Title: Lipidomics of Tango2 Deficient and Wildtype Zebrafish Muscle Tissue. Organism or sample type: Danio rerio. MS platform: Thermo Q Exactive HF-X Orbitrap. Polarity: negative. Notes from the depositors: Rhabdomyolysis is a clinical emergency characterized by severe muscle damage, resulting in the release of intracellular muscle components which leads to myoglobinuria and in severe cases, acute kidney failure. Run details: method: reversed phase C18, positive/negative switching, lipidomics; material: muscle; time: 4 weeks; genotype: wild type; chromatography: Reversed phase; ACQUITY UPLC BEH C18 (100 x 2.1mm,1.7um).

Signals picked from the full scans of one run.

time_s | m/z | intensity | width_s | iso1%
981 | 381.015 | 2.2e5 | 28 | -
981 | 361.009 | 2.1e5 | 20 | -
981 | 1404.001 | 2.1e5 | 12 | -
981 | 352.854 | 1.8e5 | 8 | -
981 | 455.013 | 1.8e5 | 17 | -
981 | 541.028 | 1.8e5 | 13 | -
982 | 301.863 | 2.9e5 | 101 | -
982 | 1007.262 | 2.7e5 | 117 | -
982 | 297.243 | 2.6e5 | 103 | -
984 | 863.607 | 4.3e5 | 16 | -
984 | 872.927 | 2.9e5 | 11 | -
984 | 511.038 | 2.5e5 | 51 | -
984 | 305.002 | 1.9e5 | 36 | -
985 | 223.839 | 2.3e5 | 16 | -
985 | 805.582 | 2.2e5 | 17 | -
986 | 863.557 | 6.9e5 | 16 | -
986 | 1448.969 | 2.8e5 | 7 | -
986 | 1455.013 | 2.6e5 | 17 | -
986 | 1017.843 | 2.1e5 | 15 | -
986 | 558.039 | 2.1e5 | 24 | -
986 | 337.205 | 1.9e5 | 9 | -
988 | 209.834 | 2.4e5 | 63 | -
988 | 219.892 | 2.0e5 | 16 | -
989 | 862.609 | 1.2e6 | 16 | -
989 | 843.894 | 5.5e5 | 28 | -
989 | 215.868 | 2.0e5 | 32 | -
989 | 248.922 | 1.9e5 | 21 | -
989 | 809.098 | 1.8e5 | 15 | -
992 | 823.075 | 3.3e5 | 54 | -
992 | 461.793 | 2.2e5 | 38 | -
992 | 889.071 | 2.2e5 | 8 | -
992 | 323.012 | 2.0e5 | 25 | -
992 | 1466.973 | 1.8e5 | 9 | -
992 | 323.811 | 1.7e5 | 26 | -
993 | 919.167 | 3.3e5 | 30 | -
993 | 358.994 | 2.4e5 | 46 | -
993 | 341.109 | 2.4e5 | 86 | -
993 | 737.584 | 2.3e5 | 17 | -
993 | 204.989 | 2.0e5 | 62 | -
993 | 206.942 | 1.9e5 | 17 | -
993 | 336.991 | 1.7e5 | 40 | -
993 | 242.176 | 1.7e5 | 21 | -
994 | 218.888 | 3.3e5 | 7 | -
994 | 277.009 | 2.2e5 | 24 | -
994 | 247.000 | 2.2e5 | 24 | -
994 | 430.995 | 2.1e5 | 11 | -
994 | 226.971 | 1.8e5 | 16 | -
994 | 531.027 | 1.8e5 | 12 | -
996 | 1666.964 | 2.4e5 | 31 | -
996 | 866.123 | 1.8e5 | 17 | -
996 | 322.993 | 1.8e5 | 24 | -
996 | 413.003 | 1.6e5 | 7 | -
997 | 863.531 | 1.2e6 | 7 | -
997 | 1075.077 | 4.0e5 | 50 | -
997 | 862.527 | 3.2e5 | 31 | -
997 | 609.558 | 2.2e5 | 7 | -
997 | 278.987 | 2.1e5 | 28 | -
997 | 742.539 | 2.0e5 | 30 | -
997 | 453.034 | 1.6e5 | 15 | -
998 | 839.092 | 2.9e5 | 46 | -
998 | 540.037 | 2.2e5 | 19 | -
998 | 412.012 | 1.8e5 | 13 | -
1000 | 1138.186 | 3.5e5 | 12 | 79
1001 | 533.799 | 3.6e5 | 148 | -
1001 | 1454.010 | 2.7e5 | 20 | -
1001 | 257.002 | 2.0e5 | 28 | -
1003 | 862.585 | 8.2e5 | 23 | 39
1003 | 864.532 | 4.1e5 | 24 | -
1003 | 703.472 | 2.5e5 | 56 | -
1003 | 1017.844 | 1.6e5 | 9 | -
1004 | 309.174 | 3.8e5 | 76 | -
1004 | 861.597 | 2.9e5 | 16 | -
1004 | 789.549 | 2.1e5 | 9 | -
1004 | 855.093 | 1.7e5 | 12 | -
1004 | 793.066 | 1.6e5 | 11 | -
1004 | 303.006 | 1.6e5 | 12 | -
1005 | 857.909 | 4.6e5 | 20 | 56
1005 | 610.037 | 1.7e5 | 9 | -
1005 | 297.015 | 1.6e5 | 12 | -
1007 | 536.794 | 4.2e5 | 184 | -
1007 | 519.025 | 2.8e5 | 59 | -
1007 | 911.146 | 2.7e5 | 11 | -
1007 | 1447.964 | 2.4e5 | 18 | -
1007 | 491.049 | 2.3e5 | 38 | -
1008 | 701.514 | 3.6e5 | 102 | -
1008 | 305.002 | 2.1e5 | 19 | -
1009 | 871.925 | 6.0e5 | 28 | 73
1009 | 301.689 | 3.8e5 | 16 | -
1009 | 396.878 | 2.1e5 | 11 | -
1009 | 805.582 | 2.0e5 | 11 | -
1009 | 203.941 | 1.9e5 | 50 | -
1009 | 315.006 | 1.6e5 | 11 | -
1011 | 885.941 | 5.0e5 | 42 | -
1011 | 540.789 | 3.1e5 | 96 | -
1011 | 321.210 | 2.4e5 | 34 | -
1011 | 1445.950 | 2.3e5 | 11 | -
1012 | 913.973 | 2.9e5 | 14 | -
1012 | 409.010 | 2.0e5 | 8 | -
1012 | 923.163 | 1.9e5 | 12 | -
1012 | 294.182 | 1.9e5 | 12 | -
1013 | 725.643 | 4.0e5 | 131 | -
1013 | 680.028 | 3.1e5 | 39 | -
1013 | 324.990 | 2.2e5 | 28 | -
1013 | 435.007 | 2.2e5 | 14 | -
1013 | 206.972 | 1.9e5 | 14 | -
1013 | 397.227 | 1.9e5 | 61 | -
1015 | 862.620 | 1.1e6 | 14 | 34
1015 | 266.151 | 3.5e5 | 31 | -
1015 | 412.012 | 2.0e5 | 20 | -
1015 | 273.827 | 1.9e5 | 19 | -
1016 | 719.589 | 3.1e5 | 27 | -
1016 | 344.996 | 2.0e5 | 11 | -
1016 | 245.079 | 1.9e5 | 14 | -
1017 | 244.984 | 2.3e5 | 9 | -
1017 | 281.003 | 1.9e5 | 23 | -
1019 | 927.990 | 2.8e5 | 33 | -
1019 | 855.093 | 2.1e5 | 12 | -
1019 | 460.155 | 2.0e5 | 14 | -
1020 | 863.549 | 9.0e5 | 18 | -
1020 | 735.584 | 5.2e5 | 111 | -
1020 | 886.943 | 3.9e5 | 38 | -
1020 | 1447.965 | 3.0e5 | 27 | -
1020 | 862.545 | 3.0e5 | 14 | -
1020 | 301.691 | 2.7e5 | 8 | -
1020 | 248.996 | 2.0e5 | 11 | -
1020 | 322.993 | 1.8e5 | 15 | -
1021 | 746.615 | 6.4e5 | 107 | 34
1021 | 339.200 | 5.0e5 | 33 | -
1021 | 1028.871 | 4.0e5 | 99 | -
1021 | 473.283 | 3.2e5 | 130 | -
1021 | 343.018 | 2.1e5 | 22 | -
1023 | 264.990 | 2.7e5 | 59 | -
1023 | 300.991 | 2.7e5 | 43 | -
1023 | 1566.972 | 2.3e5 | 9 | -
1023 | 444.107 | 1.9e5 | 15 | -
1023 | 346.993 | 1.9e5 | 15 | -
1023 | 359.013 | 1.8e5 | 15 | -
1024 | 599.050 | 3.2e5 | 11 | -
1024 | 338.987 | 1.8e5 | 12 | -
1026 | 311.169 | 5.1e5 | 86 | -
1026 | 432.017 | 2.1e5 | 14 | -
1026 | 250.994 | 2.0e5 | 27 | -
1026 | 631.047 | 1.6e5 | 14 | -
1027 | 1180.231 | 3.5e5 | 7 | -
1027 | 283.000 | 2.4e5 | 56 | -
1027 | 866.122 | 1.9e5 | 11 | -
1028 | 919.168 | 3.3e5 | 31 | -
1028 | 839.090 | 2.3e5 | 79 | -
1028 | 461.793 | 2.3e5 | 25 | -
1028 | 1448.973 | 2.0e5 | 5 | -
1028 | 247.000 | 1.9e5 | 28 | -
1030 | 745.611 | 9.9e5 | 134 | -
1030 | 332.997 | 2.6e5 | 58 | -
1030 | 709.646 | 1.9e5 | 42 | -
1030 | 358.994 | 1.7e5 | 21 | -
1030 | 329.003 | 1.6e5 | 11 | -
1031 | 861.055 | 3.7e5 | 73 | -
1031 | 352.854 | 2.5e5 | 18 | -
1032 | 553.841 | 8.2e5 | 176 | -
1032 | 730.621 | 4.7e5 | 102 | -
1032 | 216.989 | 3.0e5 | 34 | -
1032 | 878.080 | 2.8e5 | 33 | -
1032 | 416.075 | 2.1e5 | 26 | -
1032 | 809.099 | 2.0e5 | 10 | -
1034 | 862.605 | 1.2e6 | 22 | 39
1034 | 297.869 | 7.7e5 | 217 | -
1034 | 219.892 | 2.1e5 | 21 | -
1034 | 341.109 | 2.0e5 | 14 | -
1035 | 863.558 | 6.0e5 | 11 | 45
1035 | 863.604 | 4.4e5 | 12 | -
1035 | 248.922 | 2.2e5 | 41 | -
1035 | 240.990 | 1.6e5 | 27 | -
1037 | 446.103 | 2.3e5 | 13 | -
1037 | 581.528 | 2.1e5 | 27 | -
1037 | 418.072 | 1.9e5 | 29 | -
1038 | 265.149 | 2.1e6 | 145 | -
1038 | 729.618 | 8.9e5 | 108 | -
1038 | 494.106 | 5.9e5 | 69 | -
1038 | 899.957 | 3.1e5 | 26 | -
1038 | 673.484 | 2.8e5 | 58 | -
1038 | 1666.963 | 2.4e5 | 14 | -
1038 | 245.079 | 2.1e5 | 28 | -
1038 | 273.827 | 2.0e5 | 21 | -
1038 | 254.986 | 1.8e5 | 22 | -
1038 | 850.565 | 1.8e5 | 13 | -
1038 | 511.038 | 1.8e5 | 11 | -
1038 | 204.989 | 1.8e5 | 31 | -
1039 | 325.185 | 6.4e5 | 162 | -
1039 | 913.972 | 4.7e5 | 21 | 70
1039 | 218.876 | 4.5e5 | 32 | -
1039 | 1075.078 | 2.8e5 | 13 | -
1039 | 736.588 | 2.7e5 | 23 | -
1039 | 244.984 | 2.2e5 | 13 | -
1039 | 242.987 | 2.0e5 | 23 | -
1039 | 214.993 | 1.6e5 | 10 | -
1041 | 719.468 | 2.5e5 | 13 | -
1041 | 612.040 | 2.2e5 | 33 | -
1041 | 248.973 | 2.2e5 | 20 | -
1041 | 855.093 | 2.2e5 | 10 | -
1041 | 228.989 | 1.8e5 | 32 | -
1042 | 206.942 | 3.2e5 | 34 | -
1042 | 460.155 | 2.4e5 | 14 | -
1044 | 537.794 | 3.9e5 | 97 | -
1044 | 539.031 | 2.8e5 | 78 | -
1044 | 465.787 | 2.5e5 | 111 | -
1044 | 263.772 | 2.4e5 | 39 | -
1044 | 361.009 | 2.4e5 | 69 | -
1045 | 223.839 | 2.2e5 | 7 | -
1045 | 373.010 | 2.1e5 | 29 | -
1045 | 221.889 | 2.1e5 | 23 | -
1046 | 703.472 | 3.0e5 | 54 | -
1046 | 390.871 | 2.6e5 | 123 | -
1046 | 435.007 | 2.1e5 | 33 | -
1048 | 202.939 | 4.0e5 | 29 | -
1048 | 496.103 | 3.0e5 | 20 | -
1048 | 297.243 | 2.0e5 | 24 | -
1048 | 321.210 | 2.0e5 | 9 | -
1048 | 261.775 | 1.9e5 | 11 | -
1048 | 491.049 | 1.7e5 | 7 | -
1049 | 218.885 | 5.4e5 | 18 | -
1049 | 203.941 | 3.6e5 | 17 | -
1051 | 747.498 | 3.2e5 | 96 | -
1051 | 744.558 | 2.6e5 | 18 | -
1051 | 444.107 | 2.2e5 | 24 | -
1052 | 492.109 | 4.8e5 | 53 | -
1054 | 554.841 | 3.0e5 | 140 | -
1054 | 867.088 | 1.7e5 | 13 | -
1054 | 612.039 | 1.7e5 | 11 | -
1055 | 204.940 | 5.9e5 | 65 | -
1056 | 248.996 | 2.4e5 | 9 | -
1058 | 412.852 | 3.5e5 | 37 | -
1058 | 266.986 | 2.0e5 | 39 | -
1059 | 201.940 | 3.1e5 | 36 | -
1062 | 218.887 | 4.2e5 | 6 | -
1062 | 341.003 | 1.7e5 | 21 | -
1065 | 788.547 | 5.2e5 | 84 | -
1067 | 836.546 | 3.7e5 | 44 | -
1067 | 665.216 | 2.3e5 | 13 | -
1067 | 1075.078 | 2.1e5 | 7 | -
1068 | 835.536 | 3.4e5 | 93 | -
1068 | 809.099 | 2.5e5 | 15 | -
1070 | 218.881 | 8.3e5 | 47 | -
1070 | 385.009 | 2.3e5 | 9 | -
1070 | 204.989 | 1.6e5 | 9 | -
1071 | 301.689 | 4.6e5 | 31 | -
1071 | 232.932 | 2.0e5 | 39 | -
1071 | 201.835 | 1.7e5 | 12 | -
1073 | 863.610 | 4.6e5 | 44 | -
1073 | 861.608 | 2.8e5 | 18 | -
1073 | 539.032 | 2.6e5 | 24 | -
1073 | 246.824 | 1.6e5 | 9 | -
1077 | 863.504 | 8.2e5 | 44 | 43
1077 | 218.878 | 5.3e5 | 21 | -
1077 | 209.834 | 4.1e5 | 13 | -
1077 | 862.514 | 2.3e5 | 15 | -
1077 | 220.845 | 2.2e5 | 22 | -
1077 | 351.994 | 1.9e5 | 15 | -
1080 | 861.056 | 2.4e5 | 41 | -
1081 | 540.037 | 1.9e5 | 16 | -
1083 | 361.008 | 1.9e5 | 13 | -
1084 | 766.542 | 3.9e5 | 33 | -
1084 | 823.075 | 3.7e5 | 41 | -
1086 | 332.113 | 2.3e5 | 44 | -
1087 | 301.688 | 4.7e5 | 20 | -
1087 | 395.011 | 1.9e5 | 16 | -
1089 | 740.523 | 3.5e5 | 22 | -
1090 | 804.578 | 1.3e6 | 23 | 53
1090 | 790.542 | 7.7e5 | 22 | 53
1090 | 742.540 | 7.2e5 | 11 | -
1090 | 744.558 | 6.9e5 | 27 | 47
1090 | 850.564 | 6.4e5 | 26 | 56
1090 | 802.564 | 5.9e5 | 14 | 47
1090 | 824.547 | 5.0e5 | 19 | -
1090 | 826.561 | 4.9e5 | 24 | -
1090 | 762.509 | 4.4e5 | 24 | -
1090 | 828.578 | 4.2e5 | 36 | -
1090 | 800.547 | 4.1e5 | 23 | -
1090 | 764.524 | 3.8e5 | 29 | -
1090 | 405.015 | 2.2e5 | 16 | -
1090 | 599.049 | 2.2e5 | 55 | -
1090 | 460.155 | 2.1e5 | 33 | -
1091 | 863.555 | 6.7e5 | 29 | -
1091 | 218.887 | 4.4e5 | 28 | -
1091 | 830.594 | 3.4e5 | 30 | -
1091 | 235.926 | 2.8e5 | 65 | -
1091 | 767.547 | 2.3e5 | 19 | -
1093 | 218.875 | 4.9e5 | 14 | -
1093 | 768.556 | 3.1e5 | 19 | -
1093 | 385.009 | 2.3e5 | 19 | -
1093 | 855.092 | 2.3e5 | 13 | -
1093 | 216.989 | 1.9e5 | 9 | -
1093 | 519.025 | 1.8e5 | 17 | -
1094 | 832.610 | 2.9e5 | 26 | -
1094 | 420.990 | 2.5e5 | 55 | -
1094 | 809.097 | 1.7e5 | 16 | -
1096 | 778.562 | 4.4e5 | 36 | 50
1097 | 878.078 | 2.2e5 | 12 | -
1099 | 827.567 | 2.4e5 | 13 | -
1099 | 535.793 | 2.3e5 | 22 | -
1099 | 718.540 | 2.3e5 | 22 | -
1099 | 923.165 | 1.8e5 | 26 | -
1100 | 862.610 | 1.2e6 | 51 | -
1100 | 218.895 | 3.3e5 | 23 | -
1100 | 558.039 | 2.1e5 | 28 | -
1102 | 1666.962 | 2.3e5 | 16 | -
1102 | 201.802 | 1.6e5 | 12 | -
1103 | 864.551 | 3.1e5 | 19 | -
1103 | 861.616 | 2.7e5 | 20 | -
1104 | 612.039 | 2.8e5 | 75 | -
1107 | 311.169 | 2.1e5 | 18 | -
1107 | 432.018 | 1.6e5 | 22 | -
1109 | 341.003 | 2.2e5 | 33 | -
1109 | 248.973 | 1.8e5 | 22 | -
1110 | 919.167 | 3.0e5 | 32 | -
1110 | 415.016 | 2.2e5 | 38 | -
1110 | 385.009 | 2.1e5 | 12 | -
1112 | 539.031 | 3.0e5 | 15 | -
1112 | 245.079 | 2.7e5 | 50 | -
1112 | 471.024 | 2.7e5 | 60 | -
1112 | 230.956 | 2.5e5 | 16 | -
1116 | 864.546 | 3.8e5 | 16 | -
1118 | 319.771 | 1.9e5 | 16 | -
1121 | 809.098 | 2.4e5 | 13 | -
1124 | 218.878 | 5.5e5 | 44 | -
1124 | 265.851 | 2.0e5 | 15 | -
1124 | 395.010 | 1.8e5 | 13 | -
1125 | 1666.964 | 2.4e5 | 12 | -
1125 | 351.994 | 1.9e5 | 28 | -
1130 | 324.990 | 2.2e5 | 16 | -
1130 | 405.015 | 1.9e5 | 27 | -
1131 | 861.600 | 2.6e5 | 27 | -
1133 | 911.145 | 2.3e5 | 13 | -
1133 | 805.581 | 2.2e5 | 9 | -
1133 | 228.969 | 1.6e5 | 19 | -
1135 | 420.990 | 2.7e5 | 54 | -
1137 | 540.037 | 3.1e5 | 56 | -
1137 | 209.833 | 2.0e5 | 7 | -
1137 | 809.097 | 1.8e5 | 10 | -
1140 | 862.584 | 7.3e5 | 22 | -
1140 | 862.527 | 3.8e5 | 44 | -
1141 | 862.636 | 8.3e5 | 22 | 31
1141 | 319.817 | 1.6e5 | 16 | -
1144 | 218.890 | 3.7e5 | 33 | -
1144 | 266.151 | 1.9e5 | 15 | -
1146 | 863.529 | 1.3e6 | 22 | 37
1146 | 301.674 | 4.0e5 | 17 | -
1146 | 491.048 | 2.9e5 | 12 | -
1147 | 863.588 | 2.4e5 | 22 | -
1147 | 539.031 | 2.1e5 | 25 | -
1152 | 793.065 | 1.6e5 | 16 | -
1153 | 863.510 | 1.0e6 | 10 | -
1155 | 201.835 | 2.5e5 | 62 | -
1156 | 415.016 | 2.0e5 | 55 | -
1156 | 341.003 | 2.0e5 | 16 | -
1157 | 301.688 | 3.5e5 | 32 | -
1157 | 861.606 | 3.1e5 | 23 | -
1160 | 855.092 | 3.3e5 | 30 | -
1162 | 1566.969 | 3.0e5 | 26 | -
1162 | 540.038 | 2.5e5 | 7 | -
1162 | 539.788 | 2.0e5 | 17 | -
1163 | 863.553 | 8.4e5 | 14 | -
1163 | 210.949 | 1.9e5 | 24 | -
1165 | 867.085 | 1.8e5 | 23 | -
1166 | 862.611 | 1.3e6 | 9 | -
1167 | 793.067 | 2.0e5 | 13 | -
1169 | 863.505 | 9.0e5 | 7 | -
1172 | 861.055 | 3.0e5 | 64 | -
1173 | 862.630 | 9.0e5 | 9 | -
1173 | 864.538 | 3.9e5 | 9 | -
1173 | 218.893 | 3.0e5 | 11 | -
1173 | 1666.964 | 2.5e5 | 13 | -
1175 | 218.887 | 5.7e5 | 33 | -
1176 | 235.926 | 2.1e5 | 64 | -
1178 | 540.037 | 2.5e5 | 17 | -
1180 | 385.009 | 1.9e5 | 26 | -
1182 | 258.819 | 1.8e5 | 9 | -
1185 | 397.227 | 2.4e5 | 29 | -
1185 | 561.051 | 2.2e5 | 13 | -
1186 | 558.038 | 2.5e5 | 11 | -
1186 | 793.066 | 2.1e5 | 9 | -
1187 | 320.996 | 2.3e5 | 26 | -
1190 | 862.608 | 1.2e6 | 16 | -
1193 | 861.055 | 2.2e5 | 9 | -
1193 | 855.092 | 2.1e5 | 8 | -
1193 | 210.949 | 1.7e5 | 14 | -
